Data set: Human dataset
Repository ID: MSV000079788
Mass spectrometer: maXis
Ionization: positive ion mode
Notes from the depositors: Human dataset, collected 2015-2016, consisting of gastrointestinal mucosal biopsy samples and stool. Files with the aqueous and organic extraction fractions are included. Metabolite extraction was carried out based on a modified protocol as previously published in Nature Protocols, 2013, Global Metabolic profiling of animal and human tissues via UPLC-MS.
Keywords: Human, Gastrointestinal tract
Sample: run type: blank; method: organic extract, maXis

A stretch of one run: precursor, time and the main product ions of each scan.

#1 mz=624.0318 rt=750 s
strong (>30%): 622.028
medium (5-30%): 477.987 540.004
weak (<5%): 393.969 415.970 455.985 475.992 558.015

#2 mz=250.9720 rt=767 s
strong (>30%): 115.960 133.970
medium (5-30%): 73.050 98.988 99.985 113.964 114.962 116.094 116.964 117.958 129.981 131.912 132.958 133.858 150.936 152.943 164.918 165.130 168.034 170.965 174.903 176.920 178.035 184.968 185.927 187.148 187.861 188.914 191.067 198.903 203.934 208.936 216.944 222.175 224.927 227.951

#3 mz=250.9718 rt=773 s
strong (>30%): 115.959
medium (5-30%): 93.975 94.106 98.994 113.964 117.932 117.956 118.993 122.936 133.969 134.975 141.011 141.964 145.067 145.990 150.994 151.011 152.900 156.892 156.993 166.926 168.961 170.865 170.957 172.859 172.906 174.901 177.915 180.895 192.943 196.928 203.947 206.981 216.921 227.957 232.875

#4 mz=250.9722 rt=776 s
strong (>30%): 115.959 133.971
medium (5-30%): 102.947 113.966 114.960 119.981 123.082 128.869 130.903 135.970 137.964 143.853 151.983 152.945 160.910 162.905 167.975 170.966 180.940 182.003 182.921 188.969 197.911 198.942 201.859 203.941 207.863 208.947 209.940 211.981 213.016 224.933 226.926 238.159 243.874 246.857

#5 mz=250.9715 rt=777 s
strong (>30%): 115.960 133.967
medium (5-30%): 48.039 91.924 113.964 114.964 116.964 117.963 123.950 124.019 126.909 131.979 132.962 141.007 144.914 148.082 152.945 166.910 167.920 168.921 169.908 177.913 184.963 190.930 192.996 194.939 200.915 205.010 205.927 207.096 216.918 220.847
weak (<5%): 111.865 125.090 131.997 248.869

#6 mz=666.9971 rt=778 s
strong (>30%): 622.026
medium (5-30%): 477.985 540.004 558.013 622.134 622.625 623.029 624.037 626.286 629.060
weak (<5%): 167.998 188.919 189.960 253.912 275.910 299.868 354.935 372.025 391.929 393.971 394.973 397.989 417.942 467.553 489.752 518.007 538.072 541.013 543.934 580.394 602.022 603.671 610.768 621.911 622.203 647.844

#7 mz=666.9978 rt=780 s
strong (>30%): 622.026
medium (5-30%): 540.004 558.013 602.017 621.964 623.026
weak (<5%): 156.990 174.890 210.975 252.931 283.874 292.921 301.843 307.956 309.954 395.863 400.929 417.930 423.172 424.789 428.044 447.919 453.912 479.721 498.833 506.758 515.580 529.891 550.859 554.916 560.126 613.350 622.136 624.023 626.495 627.590

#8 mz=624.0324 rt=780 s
strong (>30%): 622.029
medium (5-30%): 477.987 540.005 558.015
weak (<5%): 393.969 413.974 455.986 475.993 624.033

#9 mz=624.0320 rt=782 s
strong (>30%): 622.029
medium (5-30%): 540.005
weak (<5%): 393.970 455.984 475.992 477.988 558.015 624.032

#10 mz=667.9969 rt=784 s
strong (>30%): 622.028
medium (5-30%): 109.047 190.869 192.940 208.084 239.246 249.961 261.053 325.809 328.332 336.949 339.974 393.983 413.760 415.033 438.982 442.278 452.655 455.990 485.669 519.709 539.834 540.005 540.601 547.807 553.741 558.021 567.640 572.020 602.028 602.124 622.121 623.027 626.445 652.959 659.768

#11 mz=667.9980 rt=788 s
strong (>30%): 622.024
medium (5-30%): 222.000 271.955 350.954 358.975 371.212 383.207 383.740 393.972 444.899 449.797 456.087 472.837 476.106 509.227 518.025 520.001 522.295 531.100 540.005 558.008 559.599 574.113 587.426 602.021 602.056 622.136 623.025 624.047 648.492 655.926
weak (<5%): 188.008 294.914 415.969 457.294 495.239

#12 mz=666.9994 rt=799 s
strong (>30%): 622.024
medium (5-30%): 236.882 245.940 254.057 260.905 266.924 277.901 313.200 314.894 371.194 377.717 379.005 384.750 386.780 393.959 396.156 415.966 422.232 424.801 431.134 442.199 453.748 454.006 457.970 474.130 475.889 477.987 502.427 540.011 567.683 602.039 607.457 622.140 623.020 625.595 655.822

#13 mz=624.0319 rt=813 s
strong (>30%): 622.029
medium (5-30%): 540.005
weak (<5%): 393.969 413.976 415.972 455.986 475.991 477.988 541.006 558.016 624.031

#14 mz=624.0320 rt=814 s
strong (>30%): 622.029
medium (5-30%): 477.987 540.004
weak (<5%): 393.970 415.971 455.986 475.991 558.014 624.031

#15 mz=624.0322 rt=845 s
strong (>30%): 622.029
medium (5-30%): 393.969 477.990 540.005 558.016
weak (<5%): 413.975 455.985 475.993

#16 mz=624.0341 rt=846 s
strong (>30%): 622.029
medium (5-30%): 477.990 540.004
weak (<5%): 331.953 393.969 413.976 415.971 455.986 475.992 541.008 558.017 624.032

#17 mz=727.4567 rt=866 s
strong (>30%): 727.458
medium (5-30%): 111.047 133.068 133.091 136.990 194.956 217.030 226.876 269.869 293.214 300.020 315.187 316.190 326.215 366.076 371.163 381.175 384.993 402.930 413.796 416.035 419.069 444.988 473.019 487.393 490.131 528.164 533.013 547.897 570.225 579.935 615.485 663.568 663.978 665.484 685.433

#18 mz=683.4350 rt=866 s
strong (>30%): 683.432
medium (5-30%): 644.008
weak (<5%): 120.084 149.090 158.962 162.908 183.118 227.982 242.845 249.208 258.925 276.879 287.109 292.105 324.805 333.840 337.180 353.013 355.181 362.253 371.079 377.250 408.082 413.832 427.107 443.170 452.855 497.339 529.929 541.610 551.331 597.320 644.076 652.701 676.891 680.915

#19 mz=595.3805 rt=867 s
strong (>30%): 595.381
medium (5-30%): 212.022 509.278
weak (<5%): 155.059 158.964 171.063 203.984 238.070 243.119 259.120 260.934 271.163 278.926 287.109 302.144 303.147 340.183 355.246 359.078 364.871 365.973 397.736 401.131 410.692 427.785 427.982 448.412 455.727 456.933 467.416 488.702 489.928 500.758 501.887 524.292 565.923

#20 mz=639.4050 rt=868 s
strong (>30%): 639.402
medium (5-30%): 184.976 186.070 198.021 208.104 215.089 228.066 243.120 277.140 280.106 297.158 297.834 303.140 306.719 310.143 311.261 323.209 326.850 335.126 337.162 343.185 343.218 351.845 357.193 359.217 390.193 416.258 433.138 483.119 486.656 489.185 514.250 533.977 537.068 573.805 637.397

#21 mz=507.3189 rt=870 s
strong (>30%): 507.319
medium (5-30%): 143.001 155.071 160.897 213.041 217.026 217.045 218.872 221.109 227.047 231.116 232.020 240.915 244.121 256.989 291.302 292.130 301.135 301.980 303.086 354.963 368.035 371.180 381.100 394.734 399.114 400.795 419.709 420.153 422.211 435.828 445.127 446.734 457.095 469.367 505.320

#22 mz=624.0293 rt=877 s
strong (>30%): 622.027
medium (5-30%): 477.987 540.003
weak (<5%): 331.950 393.968 455.985 475.989 558.013 624.030

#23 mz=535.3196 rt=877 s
strong (>30%): 535.319
medium (5-30%): 115.963 176.978 183.074 244.930 257.107 270.943 271.111 271.155 273.938 276.946 281.858 287.108 294.941 301.145 304.969 306.975 309.957 311.004 316.026 316.751 317.165 317.966 320.993 341.018 354.200 361.053 388.720 395.142 415.713 426.699 450.057 467.238 478.898 532.325 532.451

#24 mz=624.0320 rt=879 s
strong (>30%): 622.029
medium (5-30%): 477.990 540.005 558.015
weak (<5%): 393.970 415.971 455.985 475.991 624.034

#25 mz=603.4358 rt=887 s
strong (>30%): 603.438
medium (5-30%): 95.101 106.061 135.127 154.000 158.968 170.020 226.927 243.097 247.080 247.105 249.143 254.905 255.134 278.950 287.177 289.929 292.752 299.167 316.162 319.184 320.820 322.149 326.125 327.192 332.097 332.246 333.255 335.270 381.750 383.134 392.064 422.788 440.079 468.310 555.474

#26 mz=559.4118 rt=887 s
strong (>30%): 559.410
medium (5-30%): 95.083 137.031 148.970 171.064 184.888 189.158 191.008 213.023 218.938 233.894 244.841 245.062 246.156 259.092 272.875 279.951 281.206 297.982 317.943 319.021 359.293 373.207 373.238 377.173 393.683 395.235 400.795 405.276 461.692 513.317 519.125 540.519 556.566 557.218
weak (<5%): 243.050

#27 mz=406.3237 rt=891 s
strong (>30%): 360.319 406.325
medium (5-30%): 101.069 109.104 112.026 112.095 119.958 142.988 146.946 148.982 154.999 164.968 165.106 166.991 169.024 170.033 173.009 179.069 185.011 185.976 187.995 211.080 215.032 223.045 225.015 227.053 237.112 264.805 309.248 322.128 327.224 342.192 354.793 359.285 361.321 404.208

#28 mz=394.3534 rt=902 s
strong (>30%): 394.356
medium (5-30%): 134.099 135.106 142.034 143.000 147.017 149.087 153.143 154.087 161.000 166.995 169.038 170.999 174.995 184.991 185.015 187.034 189.009 189.119 192.011 192.877 195.050 209.085 218.044 271.180 292.800 316.171 317.387 322.265 323.260 336.350 347.057 351.168 362.243 386.778
weak (<5%): 173.020

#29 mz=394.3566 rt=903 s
strong (>30%): 134.100 394.358
medium (5-30%): 322.263
weak (<5%): 74.976 98.977 101.980 115.968 116.990 133.984 135.101 142.998 156.989 158.999 166.992 170.998 172.000 173.023 174.995 175.037 176.120 179.044 188.030 196.076 196.101 199.032 206.122 215.029 254.927 265.088 266.812 272.059 323.267 325.223 363.990 366.315 370.205

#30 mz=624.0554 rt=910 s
strong (>30%): 622.050
medium (5-30%): 540.023 558.034
weak (<5%): 289.955 393.981 413.989 456.001 476.007 478.004 624.054

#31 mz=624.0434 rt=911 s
strong (>30%): 622.038
medium (5-30%): 477.997 540.013
weak (<5%): 289.949 331.957 393.977 413.985 415.979 455.993 476.000 541.016 558.025 624.044

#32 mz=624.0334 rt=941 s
strong (>30%): 622.029
medium (5-30%): 477.988 540.004 558.015
weak (<5%): 331.955 393.970 413.975 415.972 455.989 475.990 624.033

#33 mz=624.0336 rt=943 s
strong (>30%): 622.029
medium (5-30%): 477.988 540.004 558.016
weak (<5%): 331.954 393.970 413.977 415.973 455.985 475.993 541.010 624.035

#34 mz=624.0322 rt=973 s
strong (>30%): 622.029
medium (5-30%): 477.988 540.006
weak (<5%): 393.969 455.986 475.992 558.016 624.032

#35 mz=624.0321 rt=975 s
strong (>30%): 622.029
medium (5-30%): 540.005
weak (<5%): 331.952 393.969 413.977 455.986 475.992 477.987 558.014

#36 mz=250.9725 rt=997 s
strong (>30%): 115.961 133.969
medium (5-30%): 57.924 97.992 99.988 113.965 114.963 116.960 117.972 131.973 149.912 150.909 151.914 151.978 152.905 152.947 155.857 156.903 159.009 160.910 162.895 163.904 167.918 168.888 170.958 177.910 184.943 185.924 188.974 191.067 194.942 204.944 211.987 212.010 217.943 233.148

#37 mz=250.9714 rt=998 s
strong (>30%): 115.959
medium (5-30%): 86.991 96.940 97.990 113.966 117.958 120.906 123.086 131.974 132.027 132.972 133.095 133.969 149.943 156.993 158.904 159.017 166.908 167.917 168.943 169.913 171.872 178.918 183.972 186.140 187.940 188.919 190.922 195.978 202.864 203.935 206.827 206.930 206.972 207.894 228.949

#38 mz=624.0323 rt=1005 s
strong (>30%): 622.029
medium (5-30%): 477.987 540.004
weak (<5%): 331.952 393.969 415.970 455.987 475.991 558.015 624.031

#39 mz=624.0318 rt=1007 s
strong (>30%): 622.028
medium (5-30%): 477.987 540.004
weak (<5%): 393.969 413.975 455.986 475.991 558.014 624.031

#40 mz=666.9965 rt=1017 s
strong (>30%): 622.025
medium (5-30%): 189.962 224.040 274.802 295.007 304.959 318.796 329.100 331.969 371.289 411.972 444.350 466.929 477.994 478.703 479.908 506.767 511.886 519.496 523.513 526.697 539.999 541.000 544.718 558.115 562.009 574.223 602.012 623.026 624.030
weak (<5%): 150.999 363.933 476.020 493.719 594.999 603.047
